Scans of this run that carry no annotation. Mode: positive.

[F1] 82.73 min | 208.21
100.1116 [100] | 182.1893 [88]

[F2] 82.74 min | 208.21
149.0983 [100] | 191.1649 [67] | 139.1412 [26] | 180.1787 [21] | 167.0386 [19] | 164.0834 [14] | 173.1124 [7] | 165.9956 [6] | 167.9912 [4] | 175.0926 [4]

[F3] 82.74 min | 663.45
551.3270 [100] | 495.2640 [71] | 607.3891 [53] | 663.4521 [10] | 439.2013 [6]

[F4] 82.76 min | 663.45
607.4091 [100] | 551.3184 [16] | 646.7300 [9]

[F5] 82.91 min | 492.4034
474.3633 [100] | 447.3071 [96] | 475.4117 [50] | 270.3380 [47] | 435.4349 [36] | 433.3339 [32] | 434.3107 [28] | 456.6673 [25] | 264.1621 [15] | 299.2454 [15] | 436.4857 [14] | 463.0195 [14] | 404.3793 [13] | 179.0171 [13] | 211.1357 [12] | 430.2756 [11] | 464.6732 [10] | 465.3828 [10] | 483.5330 [10] | 319.8562 [10] | 448.7501 [10] | 209.0342 [7]

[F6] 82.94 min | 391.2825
149.0497 [100] | 279.1786 [92] | 113.1390 [28] | 167.0256 [23] | 261.0551 [14]

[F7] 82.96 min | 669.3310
295.2190 [100] | 652.2757 [96] | 339.9909 [44] | 552.6802 [38] | 651.4702 [32] | 650.3766 [15] | 277.2510 [14] | 283.3357 [6] | 550.9496 [6] | 609.5973 [5] | 311.2180 [4] | 465.3366 [4] | 534.4837 [4] | 295.8453 [4] | 653.0854 [4] | 524.5109 [3] | 594.9235 [3] | 424.3419 [3]

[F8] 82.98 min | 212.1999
141.1703 [100] | 58.0345 [91] | 152.1538 [77] | 155.1927 [23] | 138.0892 [17] | 183.2351 [14] | 180.2231 [12] | 170.9696 [9] | 140.1865 [7] | 137.0591 [6] | 153.1721 [6] | 113.1144 [5] | 124.1032 [4] | 169.1459 [4] | 167.1761 [4]

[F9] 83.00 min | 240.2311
182.1052 [100] | 181.1950 [97] | 180.1507 [89] | 223.2621 [60] | 183.1947 [15] | 123.1550 [12] | 124.1364 [11] | 199.1221 [11] | 179.1495 [10] | 136.1408 [9] | 212.1139 [8] | 144.1302 [8] | 166.1612 [7] | 170.1946 [7] | 139.1242 [7] | 134.0961 [5] | 193.0034 [4] | 185.2076 [4] | 165.1331 [3] | 58.9584 [3]

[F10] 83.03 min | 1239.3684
1223.3864 [100] | 1224.2609 [30] | 537.4703 [26] | 564.7914 [25] | 1173.5305 [24] | 886.1091 [20] | 1225.0834 [19] | 986.8613 [18] | 534.7683 [14] | 983.8583 [14] | 1155.7952 [13] | 1182.1633 [12] | 902.4929 [11] | 671.0203 [11] | 662.3846 [10] | 1197.3191 [10] | 1181.2600 [7] | 1187.1504 [7] | 578.6835 [7] | 807.9217 [7] | 680.4709 [5] | 1109.7856 [4]

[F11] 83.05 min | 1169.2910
1151.8066 [100] | 1084.2157 [45] | 1079.0585 [26] | 1152.4351 [25] | 1035.2321 [23] | 830.8596 [22] | 835.8712 [22] | 1135.0576 [21] | 1039.7433 [20] | 1093.0312 [19] | 932.5502 [19] | 875.2880 [18] | 1109.5188 [18] | 1150.7289 [17] | 968.2000 [17] | 1074.0521 [15] | 934.1433 [15] | 705.3104 [13] | 880.8777 [13] | 397.2087 [12] | 1130.9669 [12] | 1120.4767 [11]

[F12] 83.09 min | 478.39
419.8510 [100] | 360.8382 [28] | 322.9134 [24] | 304.9031 [23] | 167.9933 [11] | 102.1275 [6] | 418.8531 [5]

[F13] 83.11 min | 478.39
460.3853 [100] | 418.9633 [58] | 420.1280 [37] | 168.0542 [31] | 461.5377 [29] | 437.0706 [26] | 433.3707 [21] | 366.2885 [11] | 447.4288 [11] | 163.1973 [10] | 310.1639 [10] | 415.4211 [10] | 427.1755 [9] | 451.6628 [9] | 395.4601 [9] | 443.2755 [8] | 129.0612 [8] | 423.1881 [8] | 272.1031 [8] | 450.7506 [8] | 358.9956 [7] | 351.2241 [7]

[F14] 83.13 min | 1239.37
1222.2577 [100] | 1223.4377 [62] | 608.1245 [35] | 934.7632 [24] | 981.1862 [23] | 1096.1144 [20] | 1201.7743 [20] | 1113.8336 [18] | 1231.6051 [18] | 846.9208 [14] | 983.9639 [13] | 956.2131 [12] | 971.1823 [12] | 436.4139 [11] | 1006.3582 [11] | 1206.6820 [11] | 1082.3518 [11] | 1204.4983 [10] | 1209.7517 [10] | 1052.0376 [9] | 1224.0476 [9] | 915.1531 [9]

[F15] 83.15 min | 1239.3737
1222.1761 [100] | 1221.3156 [70] | 1182.5431 [47] | 985.6346 [36] | 881.7389 [30] | 1085.6765 [27] | 1180.1257 [25] | 1020.2043 [24] | 817.1544 [19] | 1136.2035 [18] | 940.1076 [17] | 629.5255 [17] | 856.9900 [16] | 724.7014 [15] | 1154.4790 [14] | 1138.1980 [13] | 503.5131 [13] | 1178.2119 [13] | 1208.7832 [12] | 1179.3129 [11] | 904.6700 [11] | 636.5704 [10]

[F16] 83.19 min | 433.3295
289.0928 [100] | 275.1488 [93] | 141.1115 [85] | 127.1087 [81] | 85.1203 [55] | 307.2125 [32] | 149.0727 [31] | 293.1862 [27] | 99.1077 [21] | 415.3595 [11] | 416.2985 [9] | 322.9495 [5] | 320.9889 [4] | 288.0033 [3]

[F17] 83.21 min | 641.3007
624.3221 [100] | 340.0585 [38] | 623.4410 [36] | 249.2261 [6] | 583.4520 [5] | 582.2925 [5] | 165.0940 [4] | 581.4734 [3] | 510.9913 [3]

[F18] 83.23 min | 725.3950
608.7435 [100] | 666.5579 [62] | 351.3421 [62] | 708.4874 [49] | 364.2924 [48] | 365.3120 [38] | 707.5758 [33] | 339.9730 [25] | 627.6672 [18] | 333.3669 [14] | 706.7227 [13] | 667.3674 [12] | 362.4342 [12] | 665.4658 [10] | 682.7606 [9] | 640.5048 [8] | 453.4327 [7] | 584.6097 [7] | 352.1828 [6] | 594.8244 [6] | 600.9510 [5] | 481.4272 [4]

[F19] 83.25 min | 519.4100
501.4650 [100] | 459.3946 [56] | 502.4576 [46] | 483.5379 [43] | 461.3675 [36] | 445.2419 [26] | 295.2653 [21] | 492.4970 [19] | 400.4433 [17] | 503.2393 [16] | 263.1842 [14] | 418.1067 [12] | 255.2704 [12] | 484.4107 [12] | 460.3897 [12] | 367.2220 [10] | 235.2610 [10] | 345.2765 [10] | 285.3312 [9] | 367.8637 [8] | 476.4231 [8] | 283.2619 [7]

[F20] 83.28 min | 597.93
581.5681 [100] | 580.4689 [97] | 579.7101 [78] | 524.9837 [71] | 553.4689 [42] | 560.1659 [36] | 577.6163 [34] | 292.1000 [32] | 339.1401 [30] | 469.3860 [29] | 554.5537 [24] | 535.3986 [23] | 537.5405 [23] | 538.5403 [22] | 352.3998 [21] | 319.0634 [21] | 195.2019 [20] | 513.3709 [20] | 468.2509 [18] | 489.2445 [18] | 497.9538 [18] | 414.1680 [18]

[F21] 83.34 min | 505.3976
488.4809 [100] | 487.5513 [90] | 496.9786 [83] | 477.3065 [29] | 369.1917 [23] | 315.3633 [22] | 466.2961 [21] | 361.4307 [19] | 497.6533 [19] | 421.4202 [18] | 449.2735 [18] | 392.1631 [17] | 432.2235 [16] | 167.1770 [15] | 470.3576 [14] | 420.4404 [13] | 127.0844 [13] | 357.2686 [12] | 447.8155 [12] | 235.7403 [11] | 213.2503 [10] | 458.3170 [10]

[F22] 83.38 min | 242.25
184.2250 [100] | 181.9930 [54] | 143.0659 [27] | 183.1185 [25] | 225.0469 [12] | 200.1560 [5] | 130.1130 [4] | 156.0405 [3] | 202.0779 [3]

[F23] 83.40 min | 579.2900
301.1318 [100] | 562.7001 [45] | 352.4036 [4] | 570.9556 [4] | 301.7481 [3]

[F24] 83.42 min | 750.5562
390.3228 [100] | 364.3170 [62] | 387.3925 [38] | 732.6253 [29] | 361.3576 [25] | 733.7204 [17] | 690.7761 [15] | 723.7326 [12] | 609.6361 [11] | 356.3797 [9] | 731.6826 [8] | 690.0956 [8] | 269.2952 [7] | 653.7940 [7] | 545.2292 [7] | 588.5949 [6] | 598.2378 [6] | 691.5125 [6] | 392.3616 [6] | 287.3073 [5] | 585.2692 [5] | 510.5992 [5]

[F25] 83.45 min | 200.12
183.1141 [100] | 159.1101 [74] | 182.1056 [50] | 140.1101 [47] | 158.0954 [39] | 141.0031 [37] | 103.0905 [29] | 115.1355 [23] | 114.0938 [17] | 128.9607 [14] | 85.0848 [7] | 113.1465 [6]

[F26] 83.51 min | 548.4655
530.5244 [100] | 531.4885 [73] | 490.2506 [61] | 540.0417 [41] | 489.4135 [31] | 493.4320 [23] | 475.2497 [20] | 513.3556 [17] | 295.2451 [16] | 503.3596 [15] | 180.0580 [13] | 415.1599 [11] | 193.0734 [11] | 447.7165 [11] | 537.5027 [11] | 229.1805 [11] | 488.4301 [10] | 364.3190 [10] | 462.4039 [10] | 418.4223 [9] | 292.2679 [9] | 460.3628 [8]

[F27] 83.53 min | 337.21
319.2229 [100] | 320.2734 [45] | 255.1807 [32] | 151.1861 [27] | 292.8615 [18] | 148.9367 [17] | 179.0620 [17] | 313.9792 [16] | 238.2859 [14] | 137.1459 [14] | 225.0322 [12] | 265.2121 [12] | 272.2407 [11] | 154.1464 [10] | 273.2682 [10] | 239.0724 [10] | 183.1256 [8] | 195.0455 [7] | 263.2378 [7] | 204.0526 [7] | 223.1860 [7] | 119.1062 [6]

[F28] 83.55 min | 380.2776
362.2862 [100] | 363.2018 [46] | 320.2634 [45] | 322.0271 [42] | 321.2544 [41] | 344.2662 [26] | 292.3223 [22] | 248.7561 [19] | 181.0796 [15] | 111.0606 [13] | 304.2611 [13] | 124.1042 [13] | 135.1546 [12] | 163.9501 [11] | 204.8474 [11] | 325.1086 [10] | 211.2077 [9] | 353.0198 [8] | 179.8160 [7] | 149.0001 [6] | 335.9089 [6] | 174.1555 [6]

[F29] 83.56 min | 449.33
291.2746 [100] | 290.2496 [98] | 142.1581 [86] | 289.2071 [46] | 309.2920 [43] | 99.1210 [34] | 308.2981 [33] | 431.3993 [31] | 307.3131 [13] | 432.3056 [12] | 149.0422 [8] | 440.4130 [8] | 391.1491 [7] | 373.2388 [6] | 150.0406 [6] | 346.2513 [4] | 415.0543 [3] | 408.3457 [3] | 151.1184 [3]

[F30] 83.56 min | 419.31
360.8378 [100] | 149.0230 [16] | 335.8321 [3]

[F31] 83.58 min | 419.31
275.1824 [100] | 289.2354 [37] | 261.1740 [32] | 85.0854 [26] | 401.4453 [20] | 149.1134 [20] | 141.1717 [19] | 293.2363 [15] | 113.1482 [13] | 71.0630 [13] | 402.3529 [10] | 359.2764 [9] | 279.2748 [9] | 361.1706 [8] | 378.2676 [8] | 363.2102 [6] | 307.2236 [6] | 403.0123 [5] | 305.1225 [4] | 99.1125 [4] | 334.3538 [3] | 315.7592 [3]

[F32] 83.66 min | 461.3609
289.1098 [100] | 141.1419 [86] | 303.1619 [84] | 155.1317 [65] | 307.2223 [40] | 321.1837 [34] | 113.0934 [12] | 149.0376 [11] | 301.8384 [3] | 403.3130 [3] | 443.5097 [3]

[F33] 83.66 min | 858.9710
858.9708 [100] | 184.0733 [1]

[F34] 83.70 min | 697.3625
323.3222 [100] | 680.2194 [95] | 580.7715 [23] | 340.0750 [22] | 305.2814 [20] | 679.2415 [16] | 678.4223 [11] | 311.2622 [8] | 609.5007 [5] | 599.5107 [5] | 638.8443 [5] | 634.5037 [4] | 322.2013 [4] | 639.9948 [4] | 654.6147 [3] | 312.3559 [3] | 565.6682 [3] | 602.4557 [3] | 573.5479 [3]

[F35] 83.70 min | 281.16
150.0264 [100] | 151.0277 [90] | 149.0228 [62] | 241.9874 [17] | 111.8555 [11] | 216.2115 [11] | 263.2338 [11] | 258.9516 [10] | 201.1395 [10] | 213.9319 [10] | 196.7695 [10] | 164.9593 [10] | 208.2185 [9]

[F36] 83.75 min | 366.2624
309.1268 [100] | 349.2944 [92] | 322.3322 [62] | 348.2360 [50] | 279.0401 [31] | 307.0877 [28] | 306.1779 [27] | 262.3168 [26] | 240.1392 [24] | 340.0379 [19] | 293.1002 [16] | 198.0766 [15] | 308.0852 [8] | 141.1636 [8] | 330.0859 [7] | 247.0975 [7] | 149.1491 [7] | 123.1038 [7] | 282.9225 [7] | 286.2306 [7] | 93.0862 [6] | 304.1935 [6]

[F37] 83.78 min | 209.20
149.0685 [100] | 191.0535 [80] | 167.0380 [54] | 139.0953 [8] | 168.1074 [3]

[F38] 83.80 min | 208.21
182.1905 [100] | 100.1117 [72] | 166.1600 [61]

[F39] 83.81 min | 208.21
190.8843 [100] | 149.1512 [52] | 180.1727 [51] | 167.0774 [42] | 182.1944 [32] | 139.1493 [23] | 148.0803 [19] | 152.8698 [16] | 83.9286 [11] | 182.7960 [8] | 124.1591 [7] | 167.9909 [7] | 179.1747 [3]

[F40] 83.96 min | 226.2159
208.1325 [100] | 166.0581 [100] | 86.0746 [77] | 209.1949 [58] | 140.0915 [40] | 184.2153 [32] | 181.2278 [30] | 57.9974 [30] | 167.1086 [29] | 194.1587 [26] | 152.1825 [24] | 155.1241 [21] | 168.0909 [19] | 164.2034 [15] | 183.0497 [9] | 185.0524 [9] | 190.1642 [9] | 124.1243 [9] | 127.1339 [8] | 123.0246 [8] | 150.0953 [7] | 186.1486 [7]

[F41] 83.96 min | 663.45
551.3270 [100] | 495.2643 [74] | 607.3893 [56] | 663.4514 [10] | 439.2015 [5]

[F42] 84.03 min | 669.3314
652.3324 [100] | 295.2385 [74] | 651.6421 [38] | 340.0006 [32] | 552.6727 [22] | 650.5560 [10] | 277.2691 [9] | 550.8715 [8] | 283.2157 [7] | 311.3241 [4] | 613.5406 [4] | 436.2056 [4] | 659.8439 [4] | 181.1834 [3]

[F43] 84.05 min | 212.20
72.0796 [100] | 195.2254 [42] | 166.2100 [29] | 153.1545 [15] | 130.1107 [10] | 136.1646 [6] | 176.0612 [5] | 180.1749 [4] | 117.9876 [3]

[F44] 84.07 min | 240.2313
181.1292 [100] | 182.1116 [90] | 223.1266 [65] | 194.1536 [65] | 180.1486 [46] | 222.1602 [35] | 155.1494 [35] | 164.1358 [21] | 151.1942 [17] | 166.2131 [16] | 212.1220 [15] | 142.1625 [14] | 179.1158 [13] | 198.1762 [8] | 154.1678 [7] | 208.1720 [6] | 112.9819 [4] | 211.2105 [3]

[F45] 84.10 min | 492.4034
447.3882 [100] | 475.2669 [54] | 474.3308 [51] | 434.3843 [28] | 483.1705 [15] | 418.3048 [14] | 433.2449 [11] | 270.2028 [10] | 175.2006 [10] | 307.3477 [10] | 432.1646 [9] | 394.4387 [8] | 280.1642 [7] | 380.1501 [7] | 483.8767 [7] | 271.2937 [6] | 182.1747 [6] | 237.2704 [6] | 456.1015 [6] | 320.3375 [6] | 231.1837 [5] | 181.0094 [5]

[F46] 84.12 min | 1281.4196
1026.7948 [100] | 942.1204 [64] | 1069.8801 [54] | 1048.9131 [52] | 1221.8119 [44] | 357.6795 [40] | 998.8817 [35] | 607.4361 [33] | 778.8719 [22] | 1238.8845 [21] | 1226.2373 [20] | 954.1855 [13] | 1263.6450 [13] | 1147.4484 [13] | 1245.2253 [13] | 927.1383 [13] | 1247.5544 [12] | 869.8103 [11] | 1119.5892 [11] | 1084.0156 [10]

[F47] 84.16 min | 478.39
419.8514 [100] | 360.8382 [23] | 322.9137 [22] | 304.9032 [21] | 167.9935 [9] | 102.1268 [5] | 263.8995 [4] | 418.8576 [4]

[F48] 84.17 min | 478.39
460.3614 [100] | 461.3423 [35] | 443.1759 [31] | 420.1264 [31] | 418.9509 [29] | 437.0780 [15] | 391.3292 [10] | 393.3918 [10] | 422.3444 [9] | 452.3108 [9] | 421.6786 [9] | 168.0514 [9] | 433.4180 [8] | 169.0755 [8] | 327.3000 [8] | 365.4449 [8] | 350.9376 [7] | 462.4940 [7] | 196.0096 [7] | 302.9011 [6] | 377.3764 [6] | 451.3544 [5]

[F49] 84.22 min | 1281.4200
1263.4774 [100] | 1264.6134 [52] | 1273.1074 [24] | 359.0603 [23] | 1100.3385 [22] | 1029.0029 [21] | 1047.4749 [21] | 1245.2437 [19] | 356.9695 [19] | 1211.5121 [18] | 1230.3538 [18] | 880.9703 [15] | 1234.5953 [14] | 1025.3638 [12] | 999.8403 [11] | 519.5570 [11] | 1251.2323 [11] | 1011.7809 [9] | 1219.8726 [9] | 866.0844 [9] | 561.5078 [9] | 1018.1865 [7]

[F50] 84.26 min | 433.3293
289.0863 [100] | 275.0461 [96] | 127.1132 [61] | 293.2430 [32] | 149.0863 [28] | 307.2088 [27] | 99.0826 [19] | 415.3745 [8] | 289.7111 [5] | 321.0216 [5] | 416.3656 [5] | 375.1929 [5] | 322.9942 [4]

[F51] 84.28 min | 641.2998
624.3057 [100] | 267.3204 [53] | 623.1721 [21] | 340.1105 [16] | 524.9875 [11] | 583.6068 [4] | 284.2913 [4] | 621.3068 [3] | 625.4797 [3] | 509.4698 [3]

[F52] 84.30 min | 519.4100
502.4856 [100] | 501.4230 [62] | 459.1507 [37] | 477.1537 [29] | 461.3815 [19] | 384.2433 [18] | 475.3687 [15] | 255.2351 [14] | 179.0657 [12] | 405.0349 [12] | 484.4439 [11] | 283.0869 [11] | 333.3293 [10] | 320.1091 [9] | 313.3030 [9] | 473.5558 [9] | 235.1056 [8] | 111.0394 [8] | 387.2130 [8] | 367.2815 [8] | 385.2984 [7] | 398.2063 [7]

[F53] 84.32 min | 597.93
580.6275 [100] | 579.6869 [82] | 581.5820 [73] | 537.8917 [57] | 540.4567 [39] | 553.9839 [36] | 356.8672 [35] | 513.5544 [33] | 541.5640 [32] | 264.8271 [28] | 497.4283 [24] | 570.5395 [23] | 397.2513 [23] | 512.4713 [23] | 156.9161 [18] | 462.4012 [18] | 371.4284 [17] | 235.2653 [17] | 522.3587 [16] | 588.9960 [15] | 215.1922 [14] | 309.2532 [14]

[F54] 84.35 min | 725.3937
608.7476 [100] | 351.3927 [98] | 666.6017 [77] | 364.3183 [57] | 708.6268 [42] | 627.8071 [35] | 365.4180 [27] | 707.8221 [26] | 689.5575 [22] | 340.1823 [17] | 707.0374 [16] | 665.5857 [15] | 362.0060 [14] | 605.7543 [10] | 640.5768 [9] | 580.7120 [8] | 594.8984 [8] | 607.9365 [7] | 667.5482 [7] | 590.5986 [7] | 662.6857 [7] | 517.4258 [6]

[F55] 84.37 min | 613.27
596.1685 [100] | 239.2238 [25] | 340.0408 [15] | 356.4419 [9] | 357.1066 [9] | 358.1656 [9] | 264.2513 [6] | 553.2811 [6] | 594.9258 [6] | 557.4292 [5] | 594.2297 [4] | 554.5634 [3]

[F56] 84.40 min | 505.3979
487.5214 [100] | 488.4564 [65] | 447.3768 [49] | 445.2520 [29] | 443.0009 [25] | 489.2462 [24] | 427.4049 [21] | 464.9080 [18] | 292.9767 [18] | 469.9078 [17] | 387.3096 [16] | 469.2428 [16] | 369.3336 [16] | 450.0283 [15] | 311.1700 [15] | 355.1859 [15] | 433.8059 [14] | 365.4286 [14] | 445.9562 [13] | 413.7162 [12] | 497.5298 [12] | 459.1763 [12]

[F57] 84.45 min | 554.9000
537.8257 [100] | 536.6477 [25] | 298.3331 [7] | 470.4782 [6] | 297.3316 [5] | 497.4089 [5] | 270.3112 [5] | 494.7593 [4] | 469.4442 [4]

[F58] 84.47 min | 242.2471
182.0528 [100] | 184.2277 [81] | 183.0864 [37] | 196.2334 [30] | 200.0421 [21] | 199.2213 [11] | 225.2161 [9] | 215.2228 [4] | 166.0068 [4] | 144.8563 [3]

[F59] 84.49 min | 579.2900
301.1406 [100] | 562.7047 [44] | 324.3513 [6]

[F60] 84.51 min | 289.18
106.0743 [100] | 229.1212 [84] | 271.2851 [76] | 228.2809 [44] | 230.1405 [43] | 272.2371 [27] | 189.0867 [19] | 88.0008 [12] | 231.0535 [10] | 187.0076 [10] | 281.2142 [9] | 235.2253 [9] | 161.1239 [7] | 185.0124 [7] | 105.1194 [7] | 163.1830 [7] | 248.0232 [6] | 270.2809 [6] | 176.1840 [5] | 215.2059 [5] | 131.1666 [5] | 165.2069 [4]

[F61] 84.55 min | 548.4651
530.5377 [100] | 531.4881 [65] | 490.4055 [32] | 540.9794 [29] | 475.6939 [23] | 418.1661 [23] | 512.6545 [21] | 489.5663 [20] | 305.2543 [19] | 306.3635 [17] | 435.3041 [17] | 464.1546 [16] | 377.4597 [16] | 406.9191 [14] | 391.3282 [13] | 293.3290 [13] | 488.6630 [12] | 400.3245 [12] | 498.4656 [12] | 521.5862 [12] | 193.0515 [11] | 413.3239 [11]

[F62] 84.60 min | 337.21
319.1923 [100] | 277.2541 [44] | 320.3845 [20] | 279.0155 [15] | 253.1998 [11] | 295.1530 [11] | 219.1388 [9] | 197.0686 [9] | 280.3260 [9] | 165.1614 [8] | 291.2966 [7] | 257.2374 [6] | 171.1267 [6] | 238.2368 [4] | 177.0437 [4] | 307.2472 [4]

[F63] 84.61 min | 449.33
290.1867 [100] | 291.2110 [86] | 142.1150 [79] | 141.1576 [73] | 309.3239 [37] | 308.3656 [33] | 289.3081 [30] | 143.1362 [17] | 431.5131 [15] | 149.0907 [13] | 432.4743 [12] | 307.2618 [8] | 389.0736 [6] | 390.1166 [6] | 393.2722 [6] | 433.2383 [5] | 101.0602 [5] | 407.4621 [4] | 391.1066 [3] | 376.0784 [3]

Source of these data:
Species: Homo sapiens
Instrument: LTQ Orbitrap Velos
Run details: extract: MPLEx chloroform phase (lipids); time: 24 h; method: lipidomics, positive mode, HSS T3 column, LTQ Orbitrap Velos; treatment: mock infection; material: primary human microvascular endothelial cells
Dataset: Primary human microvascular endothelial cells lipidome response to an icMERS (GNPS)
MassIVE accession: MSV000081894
